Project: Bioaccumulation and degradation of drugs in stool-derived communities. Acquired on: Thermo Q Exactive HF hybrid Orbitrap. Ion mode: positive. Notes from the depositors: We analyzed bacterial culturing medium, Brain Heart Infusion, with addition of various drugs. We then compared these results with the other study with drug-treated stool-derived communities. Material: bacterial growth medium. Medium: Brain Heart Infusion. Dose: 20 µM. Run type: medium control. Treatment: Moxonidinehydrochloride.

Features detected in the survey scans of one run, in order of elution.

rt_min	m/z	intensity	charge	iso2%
0.94	187.0796	6.7e5	-	-
0.94	199.0871	5.9e5	-	-
0.94	209.1182	5.5e5	-	-
0.94	266.0518	4.9e5	-	-
0.94	242.1640	3.3e5	-	-
0.95	261.1271	3.8e6	1	30
0.95	175.1231	5.5e5	-	-
0.95	164.0707	4.0e5	-	-
0.95	295.1218	4.0e5	-	-
0.96	204.0869	4.0e6	1	-
0.96	283.1090	5.9e5	-	-
0.96	200.1396	5.3e5	-	-
0.96	116.0709	3.0e6	1	-
0.96	192.0879	7.5e5	-	-
0.97	226.0687	1.8e6	1	-
0.97	315.0639	1.1e6	-	-
0.97	202.1076	8.2e5	-	-
0.97	129.0660	8.2e5	-	-
0.97	79.0095	7.0e5	-	-
0.97	337.0961	5.5e5	-	-
0.97	516.1642	4.4e5	-	-
0.97	383.1017	3.4e5	-	-
0.98	204.1232	3.4e6	1	-
0.98	182.0813	2.9e6	1	-
0.98	294.1185	2.7e6	-	-
0.98	226.1268	1.5e6	-	-
0.98	285.0170	8.5e5	-	-
0.98	342.0751	7.6e5	-	-
0.98	326.0437	6.4e5	-	-
0.98	493.1483	5.7e5	-	-
0.98	280.0381	3.7e5	-	-
0.98	334.1874	3.4e5	-	-
0.98	156.1749	3.3e5	-	-
0.98	199.1886	1.1e6	-	-
0.98	515.1803	8.5e5	1	-
0.98	483.2934	7.7e5	1	-
0.98	146.0813	4.8e5	-	-
0.99	258.0741	5.7e5	-	-
0.99	162.0762	5.2e5	-	-
0.99	139.1231	4.8e5	-	-
0.99	287.2080	3.3e5	-	-
1.00	190.1075	2.7e6	1	-
1.00	113.9640	1.7e6	-	-
1.00	265.0009	9.2e5	-	-
1.00	151.0424	8.6e5	-	-
1.00	163.0867	7.9e5	-	-
1.00	133.0320	7.6e5	-	-
1.00	223.1443	6.6e5	-	-
1.00	483.2432	4.8e5	-	-
1.00	455.1228	4.2e5	-	-
1.00	256.0962	3.9e5	-	-
1.00	210.1685	3.3e5	-	-
1.00	60.5369	7.7e5	-	-
1.00	371.0539	6.0e5	-	-
1.00	313.1762	3.9e5	-	-
1.00	314.0902	3.2e5	-	-
1.01	197.1286	2.7e6	1	-
1.01	280.1061	2.1e6	-	-
1.01	433.2425	2.0e6	1	-
1.01	85.0401	1.3e6	-	-
1.01	505.2751	1.1e6	-	-
1.01	224.1184	1.0e6	-	-
1.01	233.0593	5.9e5	-	-
1.01	243.1035	5.8e5	-	-
1.01	60.5379	5.6e5	-	-
1.01	273.0169	5.5e5	-	-
1.01	265.1179	5.5e5	-	-
1.01	250.9673	5.4e5	-	-
1.01	154.1592	5.4e5	-	-
1.01	373.2448	5.1e5	-	-
1.01	107.0607	5.1e5	-	-
1.01	485.2769	5.0e5	-	-
1.01	173.0922	5.0e5	-	-
1.01	328.1868	4.4e5	-	-
1.01	158.1540	4.4e5	-	-
1.01	369.1654	3.8e5	-	-
1.01	573.1886	3.4e5	-	-
1.02	255.0065	4.4e6	1	-
1.02	356.2183	3.9e6	-	-
1.02	213.9798	3.3e6	-	-
1.02	169.0796	2.4e6	-	-
1.02	357.0382	2.2e6	1	-
1.02	257.1497	2.1e6	1	-
1.02	154.9903	1.9e6	-	-
1.02	300.1920	1.5e6	-	-
1.02	200.0919	1.3e6	-	-
1.02	249.1236	9.7e5	-	-
1.02	269.1497	9.4e5	-	-
1.02	265.1912	9.3e5	1	-
1.02	231.9905	8.1e5	-	-
1.02	386.0648	7.8e5	-	-
1.02	228.1236	7.6e5	-	-
1.02	144.0656	7.1e5	-	-
1.02	345.0384	6.7e5	-	-
1.02	413.1122	6.5e5	-	-
1.02	174.0763	6.0e5	-	-
1.02	378.2012	5.5e5	-	-
1.02	100.0397	5.4e5	-	-
1.02	268.1181	5.1e5	-	-
1.02	449.2165	4.9e5	-	-
1.02	270.0951	4.8e5	-	-
1.02	164.0742	4.3e5	-	-
1.02	470.1701	4.1e5	-	-
1.02	144.1384	3.9e5	-	-
1.02	129.1024	2.2e6	-	-
1.02	398.0649	1.4e6	-	-
1.02	298.1163	1.4e6	-	-
1.02	157.0973	1.2e6	-	-
1.02	205.0644	1.2e6	-	-
1.02	414.0962	9.3e5	-	-
1.03	79.0259	3.7e5	-	-
1.04	257.0067	5.6e5	-	-
1.04	231.1340	1.6e6	1	-
1.04	291.9937	8.1e5	-	-
1.04	357.2220	7.2e5	-	-
1.04	362.1925	4.0e5	-	-
1.05	140.0707	2.2e6	-	-
1.05	146.1177	2.0e6	-	-
1.05	223.1078	5.5e5	-	-
1.05	205.0973	5.1e5	-	-
1.05	156.1384	4.5e5	-	-
1.05	372.0644	3.6e5	-	-
1.05	299.1605	3.5e5	-	-
1.06	277.1185	1.9e6	1	-
1.06	352.1846	1.6e6	1	-
1.06	184.0970	1.2e6	-	-
1.06	390.2027	3.6e5	-	-
1.06	367.1479	3.3e5	-	-
1.06	127.0869	3.2e5	-	-
1.06	252.1345	3.2e5	-	-
1.06	197.0925	3.4e6	1	-
1.06	428.2590	2.1e6	1	-
1.06	128.1072	1.0e6	-	-
1.06	212.1282	8.6e5	-	-
1.06	188.0919	8.1e5	-	-
1.06	243.1130	4.3e5	-	-
1.06	522.1649	4.1e5	-	-
1.06	465.1071	3.7e5	-	-
1.06	263.1061	3.4e5	-	-
1.06	259.1291	3.3e5	-	-
1.07	139.0503	1.4e6	-	-
1.07	236.1007	1.0e6	-	-
1.07	345.1659	9.4e5	-	-
1.07	228.0869	7.1e5	-	-
1.07	229.0642	7.0e5	-	-
1.07	217.1184	6.7e5	-	-
1.07	277.0855	4.5e5	-	-
1.07	239.1007	4.1e5	-	-
1.08	363.0751	9.3e5	-	-
1.08	289.1759	8.6e5	-	-
1.08	195.1130	6.3e5	-	-
1.08	283.1290	6.1e5	-	-
1.08	156.0656	3.5e5	-	-
1.08	81.0175	4.1e6	-	-
1.08	322.0487	3.7e6	1	-
1.08	245.1500	2.3e6	-	-
1.08	186.1238	2.2e6	1	-
1.08	440.2143	1.3e6	-	-
1.08	158.1289	6.8e5	-	-
1.08	274.1763	6.3e5	-	-
1.08	222.0795	6.3e5	-	-
1.08	359.0364	4.1e5	-	-
1.08	289.1549	3.8e5	-	-
1.08	281.0221	3.6e5	-	-
1.08	193.1337	3.3e5	-	-
1.09	453.1984	3.5e6	1	-
1.09	507.1178	1.6e6	1	-
1.09	154.0500	4.5e5	-	-
1.09	197.0381	4.4e5	-	-
1.09	241.1184	3.9e5	-	-
1.09	185.0710	3.6e5	-	-
1.09	489.1082	3.6e5	-	-
1.09	183.0765	3.5e5	-	-
1.10	229.1334	3.3e6	1	-
1.10	163.1231	3.0e6	1	-
1.10	249.0847	1.9e6	-	-
1.10	449.2373	1.8e6	-	-
1.10	541.1054	6.6e5	-	-
1.10	268.0730	5.6e5	-	-
1.10	312.1918	5.2e5	-	-
1.10	364.1854	4.8e5	-	-
1.10	190.0976	4.5e5	-	-
1.10	374.2289	3.5e5	-	-
1.10	572.3082	3.5e5	-	-
1.10	299.1756	3.5e5	-	-
1.11	198.1239	3.6e6	1	-
1.11	261.0906	2.9e6	1	-
1.11	171.0845	1.6e6	-	-
1.11	232.0828	8.5e5	-	-
1.11	473.2610	5.8e5	-	-
1.11	79.0351	5.0e5	-	-
1.11	397.2449	4.4e5	-	-
1.11	419.3160	3.4e5	-	-
1.11	198.0874	5.5e5	-	-
1.11	355.1866	3.4e5	-	-
1.12	438.1985	3.0e6	1	-
1.12	116.1072	7.5e5	-	-
1.12	356.0363	6.2e5	-	-
1.12	472.1865	4.0e5	-	-
1.12	250.1556	3.3e5	-	-
